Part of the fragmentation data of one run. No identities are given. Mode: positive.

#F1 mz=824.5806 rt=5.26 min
idx	Mass	norm. int.
1	184.073	98
2	339.291	150
3	340.294	133
4	354.286	10
5	387.291	103
6	388.295	113
7	390.313	8
8	546.503	8
9	551.508	68
10	623.499	18
11	623.534	6
12	625.512	11
13	641.498	13
14	706.525	8
15	765.502	7
16	766.523	40
17	766.552	38
18	806.505	14
19	806.545	57
20	806.576	101
21	821.943	17
22	824.577	1000

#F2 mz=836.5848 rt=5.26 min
idx	Mass	norm. int.
1	184.072	122
2	576.509	135
3	651.526	71
4	778.540	1000
5	836.589	534

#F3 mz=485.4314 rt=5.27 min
idx	Mass	norm. int.
1	59.063	278
2	97.100	26
3	301.137	17
4	418.367	69
5	418.385	41
6	436.382	56
7	436.410	56
8	450.404	100
9	450.433	85
10	468.402	174
11	468.428	15
12	485.429	1000

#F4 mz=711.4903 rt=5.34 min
idx	Mass	norm. int.
1	59.063	37
2	528.476	568
3	652.466	1000

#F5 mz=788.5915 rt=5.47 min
idx	Mass	norm. int.
1	184.073	139
2	313.273	38
3	599.504	573
4	730.539	1000
5	771.516	58
6	788.583	237

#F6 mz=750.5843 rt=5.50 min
idx	Mass	norm. int.
1	184.073	183
2	313.274	90
3	314.277	89
4	339.288	96
5	340.293	109
6	565.509	58
7	692.522	1000

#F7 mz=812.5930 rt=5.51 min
idx	Mass	norm. int.
1	184.073	111
2	625.520	134
3	626.523	192
4	627.526	1000
5	754.538	708
6	794.598	47

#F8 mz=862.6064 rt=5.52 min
idx	Mass	norm. int.
1	184.073	104
2	804.556	1000
3	862.606	282

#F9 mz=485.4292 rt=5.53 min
idx	Mass	norm. int.
1	59.064	296
2	81.072	11
3	83.084	11
4	95.082	10
5	121.100	11
6	155.013	9
7	175.146	9
8	198.148	10
9	253.211	8
10	313.279	35
11	418.373	32
12	432.446	18
13	436.380	54
14	436.406	23
15	450.439	98
16	467.364	30
17	467.419	22
18	468.370	11
19	468.385	30
20	468.405	55
21	468.448	111
22	485.429	1000

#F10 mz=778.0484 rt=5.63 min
idx	Mass	norm. int.
1	146.982	29
2	184.073	230
3	185.077	48
4	325.266	21
5	339.287	58
6	340.292	87
7	341.297	86
8	342.292	22
9	573.485	66
10	595.468	267
11	718.551	29
12	719.466	358
13	719.541	580
14	720.547	1000

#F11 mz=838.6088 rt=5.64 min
idx	Mass	norm. int.
1	184.073	110
2	653.539	29
3	780.556	1000
4	838.613	228

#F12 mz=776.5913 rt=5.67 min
idx	Mass	norm. int.
1	184.073	95
2	339.290	1000
3	340.294	948
4	604.539	56
5	718.538	603
6	758.546	81

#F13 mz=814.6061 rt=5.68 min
idx	Mass	norm. int.
1	184.073	195
2	625.519	87
3	629.537	35
4	756.554	1000
5	814.596	895

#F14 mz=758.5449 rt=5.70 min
idx	Mass	norm. int.
1	184.073	528
2	185.077	136
3	186.079	63
4	339.288	1000
5	340.293	825
6	617.516	30
7	740.533	206
8	756.155	25

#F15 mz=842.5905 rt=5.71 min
idx	Mass	norm. int.
1	339.291	1000
2	389.306	891
3	653.554	54
4	784.571	28
5	807.557	103
6	825.568	382
7	842.597	594

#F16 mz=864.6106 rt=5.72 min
idx	Mass	norm. int.
1	184.074	168
2	781.569	33
3	806.569	1000
4	846.626	27
5	864.608	947

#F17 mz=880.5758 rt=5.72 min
idx	Mass	norm. int.
1	184.071	630
2	341.299	45
3	601.505	57
4	601.537	126
5	602.519	250
6	603.500	106
7	603.536	663
8	780.557	1000
9	863.534	40

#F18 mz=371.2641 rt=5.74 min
idx	Mass	norm. int.
1	58.073	19
2	71.082	14
3	81.072	23
4	86.094	16
5	93.072	49
6	101.056	26
7	111.043	36
8	129.055	19
9	136.926	40
10	136.938	10
11	162.950	389
12	184.067	12
13	184.078	35
14	222.026	102
15	240.024	40
16	264.268	323
17	354.368	32
18	354.389	64
19	362.257	219
20	362.761	114
21	371.265	1000

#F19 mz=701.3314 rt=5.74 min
idx	Mass	norm. int.
1	128.157	80
2	184.075	1000
3	560.479	167
4	603.516	86

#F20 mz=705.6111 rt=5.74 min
idx	Mass	norm. int.
1	86.097	23
2	125.000	55
3	184.073	1000
4	185.076	591
5	186.078	314
6	687.574	115
7	703.325	50

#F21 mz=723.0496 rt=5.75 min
idx	Mass	norm. int.
1	184.071	11
2	280.264	16
3	418.197	6
4	462.808	8
5	463.290	7
6	502.505	52
7	503.505	41
8	520.506	51
9	521.514	47
10	538.490	6
11	538.505	9
12	551.507	60
13	652.431	9
14	656.426	8
15	657.450	6
16	682.425	11
17	683.446	19
18	693.001	7
19	693.514	79
20	694.009	12
21	704.577	6
22	723.049	1000

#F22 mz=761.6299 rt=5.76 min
idx	Mass	norm. int.
1	184.073	236
2	576.509	39
3	577.521	24
4	703.577	1000
5	761.627	157

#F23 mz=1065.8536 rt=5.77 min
idx	Mass	norm. int.
1	184.072	139
2	542.486	28
3	666.482	119
4	703.569	1000
5	704.577	177
6	725.557	543
7	726.568	111
8	1065.847	183

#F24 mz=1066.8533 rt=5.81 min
idx	Mass	norm. int.
1	184.072	195
2	540.537	37
3	542.503	24
4	666.484	161
5	703.577	1000
6	704.582	190
7	705.590	72
8	706.539	270
9	707.535	46
10	713.558	30
11	725.558	812
12	726.549	98
13	726.582	65
14	727.549	25
15	728.524	201
16	1049.727	32
17	1066.844	137

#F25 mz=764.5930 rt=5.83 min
idx	Mass	norm. int.
1	184.073	150
2	577.520	168
3	578.524	207
4	579.526	1000
5	623.504	339
6	706.539	853

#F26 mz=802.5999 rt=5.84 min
idx	Mass	norm. int.
1	184.073	280
2	326.090	21
3	327.291	53
4	339.289	154
5	340.288	181
6	365.308	151
7	366.309	183
8	577.518	160
9	601.508	30
10	603.529	113
11	613.519	680
12	617.534	104
13	619.479	116
14	661.543	26
15	706.524	50
16	714.439	24
17	715.433	29
18	715.453	33
19	743.484	48
20	744.552	1000
21	745.560	23
22	785.533	113

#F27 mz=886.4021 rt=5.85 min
idx	Mass	norm. int.
1	119.086	25
2	341.130	32
3	365.227	21
4	395.237	60
5	459.208	40
6	555.170	25
7	633.216	82
8	673.247	68
9	751.294	155
10	791.326	98
11	866.599	23
12	869.371	1000
13	870.371	120
14	871.073	21
15	871.309	49
16	871.748	156
17	886.399	93

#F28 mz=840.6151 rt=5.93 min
idx	Mass	norm. int.
1	125.001	5
2	184.072	133
3	651.544	23
4	653.521	10
5	653.552	12
6	654.541	7
7	654.566	10
8	655.554	79
9	696.474	10
10	732.547	10
11	755.531	24
12	755.566	9
13	782.571	121
14	840.607	1000

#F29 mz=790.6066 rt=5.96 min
idx	Mass	norm. int.
1	184.073	149
2	369.353	47
3	605.544	33
4	732.555	1000
5	790.606	178

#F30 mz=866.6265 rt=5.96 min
idx	Mass	norm. int.
1	184.074	137
2	807.570	27
3	808.575	332
4	866.630	1000

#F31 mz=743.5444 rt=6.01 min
idx	Mass	norm. int.
1	146.981	22
2	184.073	431
3	185.077	43
4	549.483	32
5	571.472	109
6	572.471	24
7	684.469	20
8	695.463	160
9	732.555	1000
10	733.559	222

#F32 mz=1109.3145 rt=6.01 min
idx	Mass	norm. int.
1	184.073	87
2	571.474	47
3	695.455	86
4	705.602	20
5	732.555	795
6	733.564	170
7	734.560	31
8	752.154	29
9	754.536	1000
10	755.534	220
11	1109.325	237

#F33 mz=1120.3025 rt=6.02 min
idx	Mass	norm. int.
1	184.074	24
2	549.485	51
3	571.464	34
4	571.498	21
5	695.469	145
6	696.475	58
7	705.611	21
8	727.573	30
9	728.569	42
10	732.541	42
11	732.575	21
12	733.564	53
13	754.541	1000
14	755.543	256
15	756.533	34
16	780.551	26
17	806.601	39
18	808.558	40
19	1103.700	21
20	1120.307	410

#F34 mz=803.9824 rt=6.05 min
idx	Mass	norm. int.
1	146.982	48
2	184.074	135
3	313.277	20
4	441.245	20
5	599.512	89
6	603.532	37
7	604.539	80
8	605.545	79
9	615.523	45
10	621.486	978
11	717.579	35
12	745.478	1000
13	758.572	219
14	759.575	52
15	782.564	23
16	782.586	32
17	783.563	40
18	783.594	35

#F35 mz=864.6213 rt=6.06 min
idx	Mass	norm. int.
1	184.074	114
2	522.527	144
3	540.535	285
4	679.567	108
5	806.570	1000
6	864.631	609

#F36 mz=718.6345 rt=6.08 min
idx	Mass	norm. int.
1	86.097	23
2	125.000	56
3	184.073	1000
4	185.076	371
5	549.487	51
6	700.584	104
7	716.300	41

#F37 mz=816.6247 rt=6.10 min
idx	Mass	norm. int.
1	184.073	158
2	341.306	69
3	627.534	877
4	631.547	22
5	758.570	1000
6	799.548	88

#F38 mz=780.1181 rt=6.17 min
idx	Mass	norm. int.
1	146.982	70
2	184.072	184
3	575.500	161
4	591.534	1000
5	597.482	686
6	639.527	54
7	721.477	907
8	722.558	223
9	758.566	86
10	759.573	147
11	760.573	73
12	763.551	97

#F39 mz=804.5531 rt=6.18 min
idx	Mass	norm. int.
1	184.073	74
2	599.505	9
3	605.544	8
4	621.486	113
5	721.563	8
6	745.476	124
7	746.569	75
8	782.571	28
9	783.571	27
10	804.562	1000

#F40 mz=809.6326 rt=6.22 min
idx	Mass	norm. int.
1	86.098	34
2	125.000	89
3	184.073	1000
4	185.076	408
5	522.352	25
6	523.360	31
7	807.007	145

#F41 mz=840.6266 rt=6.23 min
idx	Mass	norm. int.
1	184.073	75
2	653.549	112
3	654.552	180
4	655.559	1000
5	657.544	22
6	699.534	146
7	782.572	429

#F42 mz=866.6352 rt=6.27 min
idx	Mass	norm. int.
1	184.073	122
2	808.585	1000
3	866.633	395

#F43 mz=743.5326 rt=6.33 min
idx	Mass	norm. int.
1	184.073	72
2	313.273	19
3	314.277	38
4	315.282	30
5	600.507	172
6	601.511	150
7	602.516	784
8	743.541	1000

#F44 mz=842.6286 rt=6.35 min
idx	Mass	norm. int.
1	184.073	157
2	657.572	8
3	784.586	388
4	842.627	1000

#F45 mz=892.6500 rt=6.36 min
idx	Mass	norm. int.
1	184.073	170
2	834.603	1000
3	835.609	21
4	892.644	948

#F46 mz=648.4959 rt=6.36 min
idx	Mass	norm. int.
1	238.253	12
2	266.277	10
3	279.264	26
4	284.337	8
5	285.243	385
6	299.252	8
7	313.274	94
8	336.221	14
9	336.239	27
10	364.261	201
11	408.252	31
12	438.304	10
13	507.477	131
14	613.490	10
15	630.484	36
16	648.489	1000

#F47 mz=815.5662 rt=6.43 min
idx	Mass	norm. int.
1	629.547	101
2	630.554	1000
3	815.561	755

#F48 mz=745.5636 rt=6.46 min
idx	Mass	norm. int.
1	125.000	20
2	184.073	1000
3	185.076	161
4	551.506	24
5	573.489	47
6	602.521	21
7	604.531	70
8	697.475	84
9	734.568	511
10	735.567	142
11	743.217	25

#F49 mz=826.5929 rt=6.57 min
idx	Mass	norm. int.
1	184.076	16
2	203.182	10
3	269.230	10
4	287.239	15
5	313.248	18
6	341.308	21
7	361.279	7
8	552.502	9
9	602.531	15
10	627.533	222
11	628.536	12
12	641.549	137
13	641.604	8
14	642.543	8
15	685.580	298
16	686.549	6
17	724.524	7
18	725.531	26
19	766.586	32
20	768.599	40
21	768.629	16
22	826.592	1000

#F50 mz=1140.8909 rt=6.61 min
idx	Mass	norm. int.
1	184.070	125
2	760.586	1000
3	761.586	427
4	762.585	82
5	762.612	28
6	794.626	29
7	797.527	25

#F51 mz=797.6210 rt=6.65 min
idx	Mass	norm. int.
1	184.073	136
2	185.076	34
3	186.077	23
4	504.344	7
5	625.515	16
6	628.539	26
7	724.531	9
8	749.511	20
9	750.514	6
10	786.599	145
11	787.605	48
12	797.617	1000

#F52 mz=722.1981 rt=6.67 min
idx	Mass	norm. int.
1	184.068	74
2	185.083	28
3	279.160	89
4	341.304	48
5	359.254	104
6	362.242	33
7	364.255	77
8	444.421	43
9	537.489	81
10	537.515	74
11	551.514	34
12	559.518	34
13	577.534	58
14	578.499	35
15	578.537	70
16	579.522	502
17	580.529	355
18	580.591	28
19	581.530	1000
20	607.555	98
21	622.090	29
22	679.473	106

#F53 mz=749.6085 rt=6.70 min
idx	Mass	norm. int.
1	184.074	383
2	185.076	68
3	203.180	46
4	269.227	39
5	292.301	48
6	305.284	26
7	361.275	1000
8	364.264	210
9	387.292	507
10	390.278	745
11	464.316	34
12	484.285	117
13	510.300	39
14	609.526	588
15	732.534	100

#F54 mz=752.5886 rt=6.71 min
idx	Mass	norm. int.
1	203.179	22
2	204.183	20
3	361.275	285
4	362.278	466
5	363.282	301
6	364.262	71
7	365.266	83
8	366.268	38
9	387.292	118
10	388.294	207
11	389.297	157
12	390.278	207
13	391.282	320
14	392.284	195
15	485.282	47
16	486.290	40
17	609.526	43
18	610.529	62
19	611.539	1000
20	734.538	73
21	750.147	21

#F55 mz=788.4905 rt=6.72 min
idx	Mass	norm. int.
1	125.001	53
2	184.074	1000
3	185.077	519
4	186.078	254
5	603.535	123
6	786.091	111

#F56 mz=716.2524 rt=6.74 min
idx	Mass	norm. int.
1	184.076	146
2	575.505	1000
3	577.512	112
4	601.520	53
5	609.254	135
6	681.492	92
7	699.501	41

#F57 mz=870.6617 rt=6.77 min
idx	Mass	norm. int.
1	184.073	145
2	787.610	25
3	811.601	33
4	812.612	484
5	870.660	1000

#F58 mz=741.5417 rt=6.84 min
idx	Mass	norm. int.
1	281.302	10
2	361.272	22
3	362.278	49
4	363.281	56
5	364.275	14
6	378.268	10
7	379.279	39
8	380.278	25
9	381.284	17
10	485.275	13
11	486.291	14
12	578.518	14
13	598.533	12
14	599.517	15
15	600.517	202
16	626.521	9
17	682.484	39
18	683.501	21
19	698.477	18
20	720.576	9
21	723.547	22
22	741.545	1000

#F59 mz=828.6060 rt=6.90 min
idx	Mass	norm. int.
1	184.073	45
2	297.257	9
3	315.271	23
4	463.347	6
5	603.536	27
6	604.540	122
7	627.531	9
8	628.538	40
9	629.547	72
10	643.568	45
11	687.590	287
12	768.570	10
13	768.613	7
14	769.557	37
15	770.599	157
16	828.615	1000

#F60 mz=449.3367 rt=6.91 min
idx	Mass	norm. int.
1	59.063	558
2	405.200	64
3	449.340	1000

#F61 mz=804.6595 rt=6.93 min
idx	Mass	norm. int.
1	184.073	133
2	619.565	22
3	746.604	1000
4	747.609	22
5	804.656	155

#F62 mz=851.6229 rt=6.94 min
idx	Mass	norm. int.
1	184.072	63
2	185.074	13
3	225.099	14
4	341.301	28
5	552.508	30
6	577.516	21
7	578.519	45
8	627.532	557
9	652.535	15
10	653.558	13
11	710.534	12
12	750.549	30
13	764.557	14
14	769.593	75
15	791.516	16
16	851.628	1000

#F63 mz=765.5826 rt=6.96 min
idx	Mass	norm. int.
1	184.073	88
2	185.078	27
3	293.288	35
4	294.291	45
5	361.274	290
6	362.279	312
7	378.278	361
8	379.281	364
9	387.291	745
10	388.294	1000
11	404.295	212
12	405.296	201
13	485.287	27
14	511.307	59
15	579.535	75
16	580.539	787
17	623.540	40
18	624.546	705
19	625.527	30
20	747.546	87

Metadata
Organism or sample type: Mus musculus
This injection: treatment: adipocyte conditioned medium, palmitate + oleate; material: macrophages; genotype: wild type; method: QTOF positive mode
Title: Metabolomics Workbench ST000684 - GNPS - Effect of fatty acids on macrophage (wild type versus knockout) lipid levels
